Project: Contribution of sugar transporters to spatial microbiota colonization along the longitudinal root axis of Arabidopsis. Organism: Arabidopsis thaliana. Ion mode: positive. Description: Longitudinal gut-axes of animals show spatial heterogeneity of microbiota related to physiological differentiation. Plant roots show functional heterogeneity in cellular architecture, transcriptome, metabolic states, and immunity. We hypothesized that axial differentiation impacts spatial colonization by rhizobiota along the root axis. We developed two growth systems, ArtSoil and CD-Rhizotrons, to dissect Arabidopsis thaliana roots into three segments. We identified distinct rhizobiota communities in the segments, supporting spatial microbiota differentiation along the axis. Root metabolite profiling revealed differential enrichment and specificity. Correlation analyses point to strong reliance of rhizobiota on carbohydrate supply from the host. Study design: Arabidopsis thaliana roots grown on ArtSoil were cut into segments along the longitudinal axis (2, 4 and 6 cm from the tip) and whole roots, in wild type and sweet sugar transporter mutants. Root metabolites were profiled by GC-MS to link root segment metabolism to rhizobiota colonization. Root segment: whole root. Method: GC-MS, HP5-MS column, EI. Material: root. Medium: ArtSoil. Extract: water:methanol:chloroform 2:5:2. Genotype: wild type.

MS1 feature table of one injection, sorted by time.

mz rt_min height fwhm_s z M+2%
140.061 19.84 1.5e4 2 - -
367.156 19.84 1.4e4 2 - -
433.196 19.84 1.4e4 2 1 -
377.157 19.84 1.4e4 2 - -
77.023 19.84 1.4e4 3 - -
115.048 19.84 1.4e4 2 - -
359.144 19.84 1.3e4 2 - -
99.025 19.84 1.3e4 2 - -
239.056 19.84 1.3e4 2 - -
167.054 19.84 1.3e4 2 - -
277.140 19.84 1.3e4 2 - -
135.022 19.84 1.3e4 2 - -
202.086 19.84 1.2e4 2 - -
375.167 19.84 1.2e4 2 - -
161.077 19.84 1.2e4 2 - -
83.013 19.84 1.2e4 2 - -
481.220 19.84 1.2e4 2 1 26
83.046 19.84 1.1e4 2 - -
102.045 19.84 1.1e4 2 - -
467.205 19.84 1.1e4 2 1 34
154.074 19.84 1.0e4 2 - -
118.996 19.84 9.9e3 2 - -
381.167 19.84 9.5e3 2 1 32
379.155 19.84 9.2e3 2 - -
97.029 19.84 9.2e3 2 - -
182.070 19.84 8.6e3 2 - -
125.039 19.84 8.6e3 2 - -
263.102 19.84 8.5e3 2 - -
343.145 19.84 7.9e3 2 - -
290.122 19.84 7.2e3 2 - -
565.256 19.84 6.4e3 2 1 -
376.166 19.84 6.2e3 2 - -
213.073 19.84 6.0e3 2 - -
99.056 19.84 6.0e3 2 - -
405.164 19.84 5.7e3 2 - -
284.118 19.84 5.4e3 1 - -
323.147 19.84 5.3e3 2 - -
73.330 19.84 5.1e3 2 - -
380.158 19.84 5.0e3 2 - -
391.170 19.84 5.0e3 2 - -
421.192 19.84 4.7e3 2 - -
60.030 19.84 4.6e3 2 - -
65.037 19.84 4.4e3 2 - -
315.119 19.84 4.4e3 2 - -
67.016 19.84 4.2e3 2 - -
71.020 19.84 4.0e3 2 - -
344.148 19.84 3.8e3 1 - -
217.557 19.84 3.8e3 1 - -
394.166 19.84 3.7e3 1 - -
258.241 19.84 3.5e3 2 - -
179.068 19.84 3.4e3 2 - -
406.167 19.84 3.2e3 2 - -
407.176 19.84 3.1e3 2 - -
336.147 19.84 3.1e3 2 - -
95.043 19.84 2.9e3 2 - -
392.168 19.84 2.9e3 2 - -
66.019 19.84 2.9e3 2 - -
680.312 19.84 2.9e3 2 - -
517.207 19.84 2.8e3 2 - -
723.301 19.84 2.8e3 2 - -
318.142 19.84 2.4e4 2 - -
201.100 19.84 2.4e4 2 - -
304.143 19.84 2.1e4 2 - -
156.073 19.84 2.1e4 1 - -
289.119 19.84 2.0e4 2 - -
134.012 19.84 2.0e4 2 - -
145.063 19.84 1.9e4 1 1 -
72.037 19.84 1.7e4 2 - -
76.028 19.84 1.7e4 2 - -
335.149 19.84 1.1e4 2 - -
440.370 19.84 1.1e4 2 - -
85.041 19.84 1.0e4 2 - -
187.072 19.84 9.7e3 2 - -
371.116 19.84 9.6e3 2 - -
61.011 19.84 9.4e3 2 - -
378.159 19.84 8.5e3 2 - -
111.055 19.84 8.2e3 2 - -
270.105 19.84 7.9e3 2 - -
67.052 19.84 7.8e3 2 - -
87.024 19.84 7.6e3 2 - -
343.148 19.84 7.5e3 2 - -
393.169 19.84 7.2e3 2 - -
301.122 19.84 7.0e3 2 - -
449.194 19.84 6.8e3 2 - -
310.121 19.84 6.5e3 2 2 -
287.108 19.84 6.2e3 2 - -
87.059 19.84 6.1e3 2 - -
128.058 19.84 6.0e3 2 - -
278.126 19.84 5.9e3 2 - -
288.115 19.84 5.1e3 2 - -
211.073 19.84 5.1e3 1 - -
269.097 19.84 4.9e3 2 - -
372.117 19.84 4.7e3 2 - -
384.960 19.84 4.2e3 2 - -
178.069 19.84 4.1e3 2 - -
475.206 19.84 3.9e3 2 - -
417.150 19.84 3.6e3 2 - -
126.043 19.84 3.6e3 2 - -
195.075 19.84 3.6e3 2 - -
370.837 19.84 3.5e3 1 - -
88.032 19.84 3.5e3 2 - -
394.171 19.84 3.5e3 2 - -
82.073 19.84 3.5e3 2 - -
382.972 19.84 3.4e3 1 - -
395.175 19.84 3.4e3 1 - -
311.117 19.84 3.2e3 2 - -
525.226 19.84 3.2e3 2 - -
165.076 19.84 3.2e3 2 - -
329.122 19.84 2.9e3 2 - -
330.138 19.84 2.9e3 2 - -
324.984 19.85 1.7e4 2 1 -
343.011 19.85 1.6e4 2 1 -
370.116 19.85 1.4e4 2 - -
265.021 19.85 1.3e4 2 - -
399.000 19.85 1.2e4 2 1 -
474.997 19.85 1.0e4 2 1 38
489.049 19.85 9.0e3 2 - -
433.078 19.85 8.4e3 2 - -
578.116 19.85 8.0e3 2 - -
267.997 19.85 7.7e3 2 - -
458.967 19.85 7.3e3 2 - -
225.047 19.85 7.1e3 2 - -
651.133 19.85 6.5e3 2 1 56
359.057 19.85 6.3e3 2 - -
268.994 19.85 6.1e3 1 - -
78.036 19.85 5.7e3 13 - -
248.986 19.85 5.1e3 2 - -
490.052 19.85 4.8e3 2 - -
353.083 19.85 4.4e3 2 - -
340.036 19.85 4.1e3 2 - -
532.983 19.85 3.8e3 1 - -
487.068 19.85 3.4e3 2 - -
434.073 19.85 3.4e3 2 - -
473.019 19.85 3.3e3 2 - -
442.936 19.85 3.1e3 2 - -
250.988 19.85 3.0e3 1 - -
443.355 19.85 2.7e3 1 - -
326.966 19.85 2.2e4 2 1 25
577.115 19.85 1.3e4 2 - -
460.947 19.85 1.2e4 2 1 29
339.034 19.85 1.0e4 2 - -
534.964 19.85 7.7e3 2 1 43
413.051 19.85 6.8e3 2 1 -
579.113 19.85 5.8e3 2 - -
266.021 19.85 3.5e3 2 - -
563.067 19.85 3.5e3 1 - -
491.046 19.85 3.5e3 2 - -
282.192 19.85 3.0e3 1 - -
323.003 19.85 2.9e3 1 - -
197.063 19.86 5.6e3 3 - -
284.120 19.90 1.0e4 2 1 14
204.096 19.99 1.0e4 4 - -
218.103 19.99 2.9e3 5 - -
205.098 19.99 2.8e3 3 - -
282.050 20.00 2.8e3 1 - -
217.095 20.05 8.2e3 10 - -
209.026 20.06 3.1e3 7 - -
133.017 20.08 2.9e3 3 - -
190.998 20.17 3.1e3 23 - -
133.016 20.21 3.2e3 6 - -
355.064 20.22 3.2e3 15 1 -
221.080 20.22 8.2e3 2 1 14
295.098 20.22 4.5e3 2 1 17
369.115 20.22 3.5e3 2 - -
209.026 20.23 3.2e3 12 - -
217.096 20.24 7.1e3 3 - -
133.011 20.27 3.2e3 3 - -
133.015 20.29 3.3e3 3 - -
399.323 20.34 3.6e3 2 1 -
242.094 20.41 5.5e3 2 - -
314.129 20.41 3.9e3 2 - -
348.152 20.43 3.5e3 2 1 16
327.026 20.45 3.2e3 4 - -
185.114 20.46 1.0e4 2 1 -
129.035 20.46 5.8e3 2 - -
189.072 20.46 4.2e3 2 1 -
71.084 20.46 3.0e3 2 - -
217.102 20.46 2.3e4 2 1 11
169.065 20.46 1.5e4 2 1 8
204.096 20.46 1.4e4 2 - -
271.113 20.46 1.2e4 2 1 16
243.118 20.46 1.1e4 2 1 -
331.151 20.46 7.4e3 2 1 23
129.069 20.46 6.2e3 2 - -
319.152 20.46 5.5e3 2 1 17
133.012 20.46 4.4e3 13 - -
117.036 20.46 3.1e3 3 - -
133.043 20.46 2.9e3 8 - -
73.123 20.46 2.7e3 2 - -
103.055 20.47 4.3e3 2 - -
205.100 20.47 4.0e3 2 - -
327.020 20.51 3.1e3 3 - -
205.098 20.54 5.5e3 2 - -
271.113 20.54 3.2e3 2 1 25
494.217 20.55 5.3e3 2 1 26
169.066 20.55 5.1e3 2 1 -
333.136 20.55 3.0e3 2 - -
243.119 20.55 2.7e3 3 - -
217.101 20.55 1.6e4 2 1 12
117.035 20.60 1.6e4 2 1 -
